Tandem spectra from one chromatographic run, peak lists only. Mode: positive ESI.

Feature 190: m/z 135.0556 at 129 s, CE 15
106.027 : 999; 116.053 : 250; 135.057 : 518

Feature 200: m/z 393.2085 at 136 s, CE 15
393.209 : 999

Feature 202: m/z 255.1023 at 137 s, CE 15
110.097 : 740; 120.976 : 429; 121.077 : 561; 123.048 : 587; 145.054 : 600; 147.092 : 467; 150.092 : 958; 153.004 : 664; 154.078 : 485; 161.074 : 498; 171.983 : 600; 172.009 : 523; 181.015 : 485; 184.783 : 664; 186.091 : 804; 190.066 : 677; 197.073 : 625; 198.072 : 447; 198.093 : 999; 211.010 : 434; 211.088 : 447; 211.180 : 434

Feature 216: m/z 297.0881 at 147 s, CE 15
107.026 : 489; 113.964 : 793; 116.028 : 586; 119.088 : 434; 120.978 : 445; 124.005 : 369; 124.991 : 402; 130.062 : 596; 130.067 : 489; 135.077 : 402; 142.077 : 565; 156.138 : 423; 158.058 : 673; 165.016 : 402; 175.085 : 510; 180.081 : 506; 192.068 : 586; 200.038 : 586; 203.095 : 999; 205.168 : 445; 211.085 : 695; 240.123 : 445

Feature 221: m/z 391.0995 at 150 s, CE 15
104.053 : 587; 104.992 : 244; 105.069 : 293; 115.049 : 237; 116.054 : 244; 120.082 : 363; 121.103 : 307; 131.049 : 293; 134.060 : 237; 136.992 : 265; 149.024 : 558; 158.093 : 230; 169.104 : 251; 172.076 : 237; 181.072 : 426; 183.117 : 517; 208.012 : 251; 212.107 : 230; 231.023 : 230; 291.124 : 230; 295.114 : 307; 391.098 : 999

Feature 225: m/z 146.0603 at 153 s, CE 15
101.038 : 349; 103.037 : 349; 103.054 : 285; 115.018 : 650; 116.061 : 301; 120.042 : 999; 121.028 : 277; 121.031 : 342; 127.055 : 428; 128.048 : 904; 129.979 : 317; 146.063 : 555

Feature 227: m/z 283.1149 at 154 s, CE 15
111.979 : 428; 120.082 : 774; 123.046 : 456; 130.945 : 428; 138.060 : 561; 144.057 : 815; 144.102 : 553; 148.078 : 622; 151.052 : 608; 159.083 : 999; 159.091 : 887; 166.086 : 525; 167.001 : 663; 169.092 : 691; 172.086 : 815; 176.103 : 507; 176.109 : 529; 194.117 : 710; 200.082 : 511; 204.096 : 442; 213.154 : 511; 283.114 : 636

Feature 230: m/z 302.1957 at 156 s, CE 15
115.072 : 60; 119.050 : 75; 144.103 : 314; 145.048 : 58; 146.060 : 62; 152.062 : 73; 153.102 : 60; 158.110 : 84; 168.079 : 73; 171.043 : 63; 177.055 : 108; 185.816 : 58; 191.073 : 58; 194.245 : 75; 196.170 : 101; 204.102 : 60; 222.092 : 91; 238.170 : 75; 243.118 : 111; 263.107 : 65; 287.113 : 63; 302.197 : 999

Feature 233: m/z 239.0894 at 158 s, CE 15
107.008 : 615; 110.972 : 749; 127.054 : 884; 129.068 : 730; 130.065 : 577; 132.046 : 653; 134.059 : 864; 141.137 : 884; 144.991 : 615; 149.070 : 596; 150.013 : 941; 160.129 : 941; 163.020 : 692; 165.998 : 577; 167.073 : 999; 167.086 : 692; 182.082 : 980; 187.124 : 672; 191.113 : 730; 193.053 : 711; 211.092 : 922; 239.087 : 884

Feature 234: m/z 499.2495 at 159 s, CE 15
109.103 : 205; 118.973 : 200; 143.039 : 359; 149.027 : 308; 153.996 : 217; 180.102 : 222; 181.884 : 319; 203.037 : 279; 218.094 : 274; 229.038 : 359; 256.020 : 257; 276.121 : 456; 301.069 : 205; 312.919 : 211; 323.205 : 304; 323.217 : 999; 324.227 : 473; 325.160 : 302; 326.147 : 410; 455.054 : 251; 482.161 : 222; 499.254 : 188

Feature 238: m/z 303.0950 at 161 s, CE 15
113.094 : 445; 120.086 : 423; 137.061 : 423; 144.082 : 630; 145.059 : 376; 147.983 : 358; 148.075 : 402; 149.096 : 348; 152.071 : 586; 154.086 : 391; 165.073 : 413; 172.075 : 652; 174.056 : 358; 198.092 : 423; 214.181 : 423; 231.112 : 423; 246.075 : 999; 261.078 : 423; 272.059 : 391; 288.149 : 391; 297.100 : 597; 303.095 : 370

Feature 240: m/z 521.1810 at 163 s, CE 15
107.051 : 406; 127.054 : 386; 172.077 : 405; 188.042 : 415; 195.070 : 453; 197.052 : 726; 215.112 : 415; 224.010 : 320; 237.044 : 396; 238.045 : 396; 242.049 : 999; 243.053 : 368; 255.102 : 396; 296.057 : 349; 327.153 : 358; 327.161 : 820; 345.169 : 383; 346.157 : 396; 378.160 : 405; 379.041 : 405; 436.854 : 377; 497.177 : 368

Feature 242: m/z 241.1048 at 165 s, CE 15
115.054 : 579; 115.058 : 490; 133.912 : 437; 133.998 : 562; 134.033 : 437; 140.995 : 575; 141.068 : 437; 162.074 : 524; 165.878 : 450; 167.074 : 549; 168.979 : 462; 172.061 : 599; 172.957 : 462; 184.075 : 462; 196.075 : 999; 197.103 : 575; 205.898 : 500; 215.020 : 450; 215.888 : 450; 224.035 : 524; 234.021 : 524; 241.104 : 612

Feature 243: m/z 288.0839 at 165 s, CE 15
115.054 : 801; 129.069 : 441; 131.083 : 563; 131.088 : 461; 135.045 : 395; 135.080 : 767; 141.070 : 662; 144.081 : 579; 146.094 : 372; 150.949 : 383; 159.071 : 546; 160.082 : 395; 161.064 : 407; 167.038 : 395; 170.033 : 372; 172.079 : 581; 175.065 : 465; 181.065 : 395; 227.130 : 604; 259.115 : 372; 270.111 : 546; 288.085 : 999

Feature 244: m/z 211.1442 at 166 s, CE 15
100.934 : 520; 109.053 : 348; 115.055 : 874; 122.967 : 375; 128.935 : 541; 131.931 : 416; 132.006 : 812; 138.036 : 375; 140.049 : 645; 150.043 : 603; 152.009 : 728; 152.046 : 541; 155.048 : 500; 155.073 : 562; 156.964 : 395; 168.053 : 562; 172.081 : 562; 178.030 : 645; 184.071 : 479; 185.070 : 999; 189.965 : 375; 195.081 : 347

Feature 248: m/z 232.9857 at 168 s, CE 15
110.089 : 681; 119.086 : 420; 123.081 : 647; 131.124 : 409; 132.067 : 477; 132.140 : 511; 134.073 : 534; 138.168 : 420; 147.118 : 760; 149.094 : 545; 150.060 : 443; 151.979 : 601; 160.948 : 420; 166.995 : 511; 175.150 : 897; 176.079 : 840; 177.127 : 999; 187.188 : 534; 206.264 : 477; 223.959 : 545; 224.889 : 579; 230.854 : 545

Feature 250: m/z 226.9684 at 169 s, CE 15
116.062 : 37; 118.041 : 35; 121.068 : 33; 133.007 : 40; 143.074 : 31; 145.982 : 33; 147.030 : 44; 147.984 : 999; 148.174 : 47; 148.982 : 58; 148.990 : 53; 149.098 : 32; 151.111 : 51; 152.106 : 40; 165.040 : 70; 165.996 : 46; 167.069 : 49; 179.070 : 58; 182.157 : 40; 195.078 : 39; 215.051 : 62; 216.059 : 32

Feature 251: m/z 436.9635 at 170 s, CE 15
107.068 : 205; 132.013 : 171; 151.134 : 182; 163.006 : 493; 165.022 : 961; 183.030 : 148; 186.099 : 165; 191.000 : 153; 194.083 : 188; 215.182 : 233; 220.149 : 199; 226.087 : 142; 226.967 : 267; 232.984 : 999; 262.142 : 159; 263.144 : 233; 264.074 : 170; 269.135 : 216; 282.920 : 165; 300.153 : 165; 349.137 : 261; 360.082 : 222

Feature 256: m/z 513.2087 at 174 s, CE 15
136.077 : 159; 147.981 : 125; 157.105 : 230; 163.006 : 272; 183.117 : 128; 191.112 : 208; 225.161 : 136; 239.182 : 445; 243.021 : 189; 247.082 : 128; 250.168 : 132; 261.061 : 200; 265.073 : 136; 285.185 : 487; 289.073 : 128; 307.955 : 249; 358.079 : 143; 368.972 : 136; 416.034 : 170; 437.035 : 147; 495.203 : 159; 513.212 : 999

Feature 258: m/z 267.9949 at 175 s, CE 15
107.048 : 569; 111.043 : 627; 115.054 : 784; 131.071 : 446; 135.066 : 446; 143.085 : 446; 147.985 : 813; 155.084 : 661; 159.092 : 830; 163.007 : 999; 170.100 : 645; 182.111 : 476; 183.065 : 430; 185.111 : 505; 197.991 : 430; 198.056 : 845; 203.108 : 569; 212.980 : 446; 222.976 : 538; 227.114 : 446; 229.129 : 538; 254.053 : 753

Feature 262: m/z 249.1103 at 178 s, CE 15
101.994 : 301; 113.960 : 474; 118.067 : 474; 120.082 : 517; 132.071 : 353; 132.905 : 732; 133.074 : 250; 133.981 : 310; 136.076 : 413; 137.045 : 508; 146.059 : 353; 149.082 : 293; 149.907 : 999; 163.993 : 362; 167.918 : 906; 190.028 : 344; 190.928 : 303; 190.933 : 687; 192.098 : 250; 205.141 : 293; 207.986 : 284; 222.094 : 293

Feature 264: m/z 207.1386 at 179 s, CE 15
104.956 : 267; 108.085 : 267; 115.055 : 310; 116.058 : 324; 120.952 : 281; 132.906 : 267; 132.997 : 872; 133.096 : 380; 138.964 : 253; 140.815 : 591; 145.065 : 535; 147.067 : 324; 149.907 : 999; 152.064 : 563; 153.064 : 394; 160.110 : 422; 162.807 : 253; 168.961 : 265; 178.066 : 450; 178.088 : 380; 182.085 : 267; 198.085 : 281

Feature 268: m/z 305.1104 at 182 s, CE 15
133.077 : 148; 147.051 : 136; 150.060 : 301; 167.018 : 148; 175.047 : 189; 179.002 : 140; 180.070 : 999; 189.998 : 160; 198.083 : 463; 206.054 : 156; 210.063 : 140; 211.052 : 148; 211.125 : 132; 224.058 : 506; 225.061 : 321; 242.068 : 390; 247.087 : 152; 251.106 : 140; 260.097 : 284; 276.082 : 140; 288.090 : 193; 305.106 : 414

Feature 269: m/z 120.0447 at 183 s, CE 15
103.054 : 999

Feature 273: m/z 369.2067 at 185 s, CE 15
133.103 : 21; 145.066 : 29; 160.112 : 22; 161.062 : 21; 187.075 : 24; 197.115 : 30; 199.026 : 19; 219.040 : 25; 226.059 : 38; 230.167 : 40; 231.961 : 17; 232.167 : 20; 248.169 : 17; 248.175 : 24; 261.184 : 25; 274.750 : 17; 275.186 : 20; 291.192 : 20; 292.198 : 28; 297.133 : 20; 323.083 : 17; 369.206 : 999

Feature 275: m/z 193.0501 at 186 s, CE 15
108.081 : 854; 109.053 : 599; 117.057 : 327; 121.076 : 418; 122.037 : 490; 123.082 : 708; 125.059 : 360; 131.086 : 599; 133.983 : 327; 134.031 : 363; 138.061 : 436; 139.004 : 413; 139.040 : 999; 141.070 : 327; 147.118 : 400; 150.013 : 327; 150.033 : 345; 153.055 : 599; 154.063 : 400; 181.054 : 690; 191.035 : 345; 193.053 : 836

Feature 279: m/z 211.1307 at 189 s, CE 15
101.940 : 423; 105.960 : 389; 115.058 : 572; 122.990 : 339; 123.067 : 406; 124.040 : 914; 124.853 : 339; 130.017 : 573; 133.031 : 372; 134.894 : 999; 135.082 : 387; 140.064 : 457; 140.091 : 339; 142.052 : 372; 147.997 : 576; 157.984 : 339; 169.101 : 643; 171.042 : 406; 172.083 : 576; 182.086 : 356; 196.077 : 339; 211.132 : 576

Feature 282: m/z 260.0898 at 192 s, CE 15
103.055 : 550; 109.982 : 530; 117.060 : 530; 123.046 : 449; 128.061 : 632; 130.070 : 591; 133.066 : 469; 135.983 : 570; 136.929 : 455; 136.935 : 768; 151.078 : 591; 155.086 : 999; 156.080 : 612; 169.076 : 489; 176.961 : 795; 198.087 : 530; 203.107 : 489; 204.139 : 530; 206.976 : 469; 223.058 : 652; 234.956 : 550; 243.098 : 714

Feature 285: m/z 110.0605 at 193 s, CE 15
110.059 : 999

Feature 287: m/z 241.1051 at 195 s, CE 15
111.043 : 449; 112.040 : 938; 120.080 : 449; 127.888 : 510; 128.064 : 999; 138.953 : 449; 145.011 : 673; 152.012 : 489; 153.059 : 387; 159.117 : 449; 165.055 : 428; 169.080 : 530; 176.919 : 485; 181.027 : 484; 181.069 : 449; 182.085 : 979; 188.068 : 714; 199.088 : 387; 211.104 : 469; 216.092 : 408; 225.102 : 466; 231.006 : 408

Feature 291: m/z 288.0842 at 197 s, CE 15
105.001 : 399; 117.068 : 253; 128.065 : 311; 130.976 : 350; 131.048 : 496; 133.054 : 642; 134.095 : 399; 144.994 : 419; 151.035 : 302; 159.038 : 311; 162.978 : 321; 185.087 : 272; 186.881 : 302; 214.768 : 370; 215.087 : 301; 215.126 : 999; 229.052 : 253; 244.119 : 253; 245.067 : 409; 258.305 : 253; 271.093 : 399; 273.099 : 380

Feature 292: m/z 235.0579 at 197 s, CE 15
118.065 : 366; 120.084 : 213; 122.070 : 173; 132.903 : 999; 133.063 : 193; 134.898 : 193; 137.061 : 285; 147.069 : 179; 148.069 : 219; 149.987 : 185; 150.091 : 962; 152.902 : 173; 155.083 : 186; 160.095 : 306; 161.095 : 300; 174.105 : 179; 176.094 : 193; 192.101 : 186; 196.914 : 173; 196.929 : 186; 219.123 : 186; 222.065 : 272

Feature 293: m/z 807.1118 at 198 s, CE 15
112.042 : 565; 150.056 : 565; 175.918 : 492; 197.046 : 999; 261.115 : 376; 262.117 : 319; 285.142 : 319; 308.087 : 811; 401.078 : 333; 470.124 : 420; 472.108 : 391; 493.276 : 478; 540.549 : 319; 614.726 : 420; 623.945 : 319; 629.384 : 319; 634.982 : 333; 684.852 : 652; 728.782 : 304; 749.182 : 376; 759.705 : 739; 760.044 : 449

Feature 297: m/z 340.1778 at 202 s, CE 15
110.987 : 350; 132.010 : 558; 151.923 : 428; 152.009 : 363; 159.120 : 506; 159.995 : 388; 165.901 : 999; 167.115 : 584; 185.095 : 558; 198.019 : 610; 204.016 : 324; 204.073 : 324; 223.096 : 623; 232.111 : 402; 236.109 : 337; 249.866 : 363; 254.071 : 454; 268.808 : 350; 282.012 : 337; 286.320 : 337; 292.830 : 636; 295.106 : 337

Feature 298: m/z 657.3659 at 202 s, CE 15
136.076 : 64; 207.062 : 62; 255.139 : 145; 304.171 : 49; 314.994 : 47; 325.784 : 60; 341.128 : 53; 391.960 : 77; 405.466 : 74; 420.732 : 70; 426.947 : 55; 444.123 : 49; 465.987 : 49; 476.994 : 62; 484.199 : 47; 490.800 : 47; 501.921 : 62; 508.418 : 60; 530.480 : 57; 560.133 : 68; 582.933 : 53; 657.369 : 999

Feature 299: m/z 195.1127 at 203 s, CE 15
107.051 : 533; 108.053 : 533; 111.011 : 511; 113.962 : 422; 119.086 : 555; 136.077 : 438; 138.067 : 857; 139.069 : 463; 139.945 : 377; 154.067 : 999; 154.077 : 511; 156.094 : 505; 162.988 : 333; 163.009 : 466; 165.072 : 599; 167.085 : 444; 168.996 : 333; 181.068 : 577; 183.049 : 422

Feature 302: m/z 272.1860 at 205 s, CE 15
120.976 : 271; 129.091 : 392; 131.084 : 281; 131.088 : 277; 140.931 : 271; 148.047 : 420; 151.893 : 271; 156.010 : 999; 157.899 : 430; 167.070 : 430; 174.022 : 373; 182.084 : 430; 182.214 : 373; 188.171 : 261; 195.082 : 747; 196.094 : 299; 198.112 : 327; 211.108 : 261; 225.069 : 420; 225.086 : 299; 227.089 : 495; 242.289 : 448

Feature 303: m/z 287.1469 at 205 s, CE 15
103.053 : 35; 124.077 : 44; 127.012 : 35; 127.052 : 46; 149.097 : 35; 161.089 : 39; 169.061 : 35; 182.065 : 41; 184.051 : 40; 184.076 : 35; 185.061 : 63; 188.204 : 57; 209.871 : 42; 211.072 : 112; 211.871 : 33; 215.126 : 577; 216.128 : 42; 230.064 : 40; 239.087 : 55; 258.159 : 33; 274.327 : 36; 287.146 : 999

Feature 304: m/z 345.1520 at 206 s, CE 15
145.012 : 256; 146.927 : 126; 157.992 : 135; 160.038 : 174; 168.923 : 145; 169.098 : 348; 195.053 : 130; 196.099 : 116; 202.031 : 174; 219.994 : 174; 222.942 : 203; 224.084 : 116; 226.133 : 140; 229.144 : 151; 235.029 : 174; 270.035 : 150; 278.900 : 140; 284.080 : 135; 303.116 : 121; 314.065 : 116; 327.162 : 135; 345.153 : 999

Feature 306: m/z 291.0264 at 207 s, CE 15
103.054 : 636; 111.006 : 345; 116.932 : 563; 126.903 : 454; 130.072 : 345; 131.050 : 381; 135.105 : 345; 147.066 : 636; 147.972 : 726; 164.107 : 345; 170.082 : 400; 172.953 : 436; 181.054 : 436; 192.092 : 545; 195.088 : 636; 211.070 : 999; 212.070 : 509; 213.076 : 436; 237.033 : 690; 240.062 : 908; 265.045 : 418; 280.029 : 581

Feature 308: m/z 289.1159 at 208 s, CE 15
107.051 : 628; 131.881 : 660; 133.971 : 532; 135.080 : 564; 151.995 : 580; 153.021 : 774; 156.041 : 628; 165.979 : 693; 174.904 : 628; 181.051 : 838; 186.099 : 628; 209.880 : 564; 214.064 : 612; 214.073 : 548; 222.053 : 580; 228.109 : 628; 245.105 : 774; 264.984 : 999; 265.306 : 612; 272.126 : 580; 286.682 : 548; 289.119 : 989

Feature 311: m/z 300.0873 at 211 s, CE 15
105.069 : 693; 113.063 : 490; 120.081 : 999; 138.071 : 565; 147.999 : 452; 148.077 : 679; 165.066 : 809; 168.043 : 848; 172.046 : 641; 175.085 : 667; 180.020 : 584; 180.101 : 829; 181.077 : 547; 197.092 : 565; 213.877 : 603; 219.148 : 565; 219.987 : 641; 227.119 : 679; 227.153 : 452; 252.068 : 584; 261.015 : 584; 296.102 : 528

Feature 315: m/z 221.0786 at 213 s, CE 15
115.051 : 411; 134.058 : 736; 135.066 : 421; 135.983 : 500; 136.994 : 710; 142.068 : 894; 143.003 : 605; 149.043 : 762; 151.025 : 579; 162.089 : 473; 163.004 : 394; 166.024 : 789; 174.021 : 999; 174.121 : 368; 177.815 : 683; 181.086 : 473; 182.075 : 789; 188.937 : 394; 189.055 : 447; 190.057 : 394; 216.963 : 631

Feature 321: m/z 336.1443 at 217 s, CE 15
125.027 : 836; 126.011 : 527; 144.101 : 818; 171.998 : 436; 173.868 : 454; 175.043 : 708; 179.069 : 999; 184.003 : 581; 184.106 : 618; 190.048 : 472; 196.954 : 472; 212.069 : 490; 223.230 : 836; 235.146 : 545; 247.106 : 527; 257.005 : 527; 261.023 : 726; 270.252 : 763; 271.089 : 527; 274.174 : 527; 291.113 : 519; 329.730 : 545

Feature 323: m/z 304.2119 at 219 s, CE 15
105.071 : 236; 108.080 : 318; 118.058 : 254; 123.048 : 563; 124.074 : 218; 128.869 : 236; 144.043 : 999; 161.029 : 463; 166.075 : 454; 173.083 : 808; 180.057 : 254; 180.100 : 327; 185.027 : 272; 186.137 : 281; 188.960 : 245; 209.876 : 481; 226.049 : 327; 227.886 : 400; 233.025 : 227; 239.068 : 390; 248.954 : 381; 266.914 : 372

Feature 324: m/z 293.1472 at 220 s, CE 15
111.982 : 529; 122.067 : 509; 124.007 : 841; 130.049 : 548; 131.051 : 960; 132.054 : 548; 138.891 : 999; 144.047 : 744; 166.935 : 823; 167.918 : 920; 168.073 : 666; 191.082 : 529; 193.100 : 509; 221.133 : 548; 225.857 : 666; 236.068 : 627; 248.149 : 881; 251.112 : 607; 253.012 : 529; 260.930 : 764; 267.166 : 529; 275.119 : 519

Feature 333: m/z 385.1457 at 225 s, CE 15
121.081 : 428; 121.100 : 785; 124.049 : 464; 127.056 : 464; 129.070 : 999; 134.071 : 534; 147.066 : 535; 149.096 : 980; 167.861 : 500; 181.088 : 589; 191.045 : 624; 196.901 : 482; 201.107 : 641; 209.037 : 428; 212.040 : 500; 226.100 : 499; 268.772 : 500; 277.965 : 518; 292.880 : 553; 324.368 : 731; 327.328 : 464; 360.375 : 749

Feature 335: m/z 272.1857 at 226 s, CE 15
114.950 : 362; 129.091 : 854; 132.057 : 999; 132.905 : 811; 144.101 : 695; 168.929 : 434; 170.887 : 403; 173.930 : 767; 174.131 : 362; 175.035 : 492; 180.090 : 505; 184.039 : 492; 196.071 : 405; 201.114 : 463; 207.011 : 594; 211.075 : 391; 211.101 : 753; 213.113 : 463; 220.167 : 376; 232.076 : 767; 238.176 : 788; 260.760 : 536

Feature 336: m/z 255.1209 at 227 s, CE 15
103.056 : 475; 109.101 : 753; 123.118 : 459; 131.085 : 393; 134.105 : 410; 139.126 : 999; 144.093 : 573; 147.043 : 410; 149.904 : 852; 152.061 : 475; 155.856 : 456; 157.065 : 459; 167.078 : 622; 177.900 : 459; 182.064 : 491; 184.074 : 410; 193.914 : 410; 208.172 : 704; 215.093 : 442; 220.171 : 819; 227.115 : 770; 238.181 : 802

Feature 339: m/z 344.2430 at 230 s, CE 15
107.084 : 647; 142.937 : 443; 144.083 : 431; 147.044 : 511; 154.076 : 363; 160.020 : 420; 163.014 : 340; 165.127 : 511; 168.808 : 340; 200.968 : 552; 202.059 : 363; 212.039 : 360; 221.048 : 352; 225.020 : 409; 260.118 : 738; 273.116 : 397; 282.097 : 375; 304.859 : 352; 319.133 : 454; 325.286 : 363; 328.768 : 443; 344.242 : 999

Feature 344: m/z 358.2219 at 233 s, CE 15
122.006 : 415; 130.937 : 493; 136.992 : 584; 155.862 : 415; 156.026 : 532; 156.120 : 584; 169.990 : 636; 179.990 : 506; 191.935 : 415; 235.039 : 467; 238.936 : 636; 248.916 : 454; 253.260 : 467; 253.885 : 688; 266.912 : 999; 302.074 : 700; 321.719 : 467; 325.325 : 428; 326.323 : 493; 342.923 : 493; 344.714 : 506; 346.379 : 506

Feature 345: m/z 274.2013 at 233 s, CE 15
106.072 : 635; 126.995 : 354; 131.076 : 364; 131.154 : 406; 133.912 : 583; 134.919 : 343; 144.101 : 343; 147.012 : 312; 147.045 : 468; 150.916 : 593; 151.921 : 500; 157.052 : 385; 161.041 : 520; 172.024 : 333; 186.864 : 510; 187.088 : 416; 192.908 : 406; 195.909 : 999; 200.082 : 489; 201.052 : 470; 231.093 : 515; 231.102 : 388

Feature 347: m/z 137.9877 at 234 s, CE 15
126.936 : 999

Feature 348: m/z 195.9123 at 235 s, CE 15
102.023 : 285; 103.053 : 272; 113.942 : 208; 113.966 : 208; 120.952 : 221; 121.063 : 610; 125.058 : 208; 128.061 : 999; 131.976 : 467; 139.033 : 208; 145.020 : 285; 157.982 : 272; 166.079 : 217

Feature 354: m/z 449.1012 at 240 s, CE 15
123.116 : 330; 123.892 : 330; 132.054 : 359; 135.027 : 310; 160.081 : 223; 165.054 : 359; 181.015 : 291; 181.990 : 281; 191.069 : 378; 208.818 : 301; 216.954 : 223; 223.226 : 349; 244.031 : 427; 250.045 : 271; 261.768 : 271; 273.111 : 999; 319.073 : 271; 326.090 : 407; 329.115 : 271; 371.105 : 233; 417.707 : 378; 434.056 : 407

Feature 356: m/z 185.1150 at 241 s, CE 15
100.958 : 701; 119.987 : 579; 127.939 : 280; 129.865 : 386; 131.053 : 368; 134.072 : 368; 140.953 : 298; 142.912 : 402; 144.835 : 999; 148.060 : 473; 156.833 : 245; 157.062 : 367; 157.067 : 260; 163.130 : 561; 172.220 : 350; 172.850 : 350; 175.057 : 298; 180.172 : 386

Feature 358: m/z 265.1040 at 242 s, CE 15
105.033 : 339; 107.050 : 462; 117.071 : 416; 130.049 : 770; 131.921 : 431; 132.906 : 539; 133.906 : 363; 133.912 : 730; 146.014 : 400; 147.047 : 523; 148.923 : 569; 153.826 : 493; 156.887 : 999; 156.892 : 955; 165.058 : 785; 181.997 : 770; 198.932 : 370; 203.110 : 508; 204.911 : 385; 227.019 : 416; 227.140 : 493; 262.954 : 508

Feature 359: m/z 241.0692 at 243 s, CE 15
108.081 : 109; 114.962 : 146; 115.056 : 147; 117.001 : 219; 117.058 : 114; 119.021 : 133; 147.996 : 166; 160.991 : 999; 161.994 : 109; 169.067 : 119; 170.072 : 466; 172.089 : 152; 179.002 : 162; 179.039 : 157; 183.036 : 95; 193.050 : 252; 195.037 : 105; 198.070 : 109; 204.984 : 105; 223.103 : 85; 224.074 : 105; 226.092 : 190

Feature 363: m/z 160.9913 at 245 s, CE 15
105.069 : 553; 117.072 : 327; 124.854 : 999; 137.870 : 634; 144.078 : 307; 152.821 : 519

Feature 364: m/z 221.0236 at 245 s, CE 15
110.048 : 322; 111.057 : 362; 117.001 : 999; 118.004 : 362; 128.066 : 312; 135.046 : 262; 136.966 : 624; 138.965 : 512; 139.004 : 410; 145.014 : 262; 145.029 : 542; 150.108 : 724; 159.068 : 275; 160.989 : 450; 161.985 : 337; 161.995 : 437; 174.039 : 300; 176.061 : 400; 178.049 : 450; 178.947 : 387; 191.069 : 300; 196.983 : 387

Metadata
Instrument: Waters SYNAPT G2-S
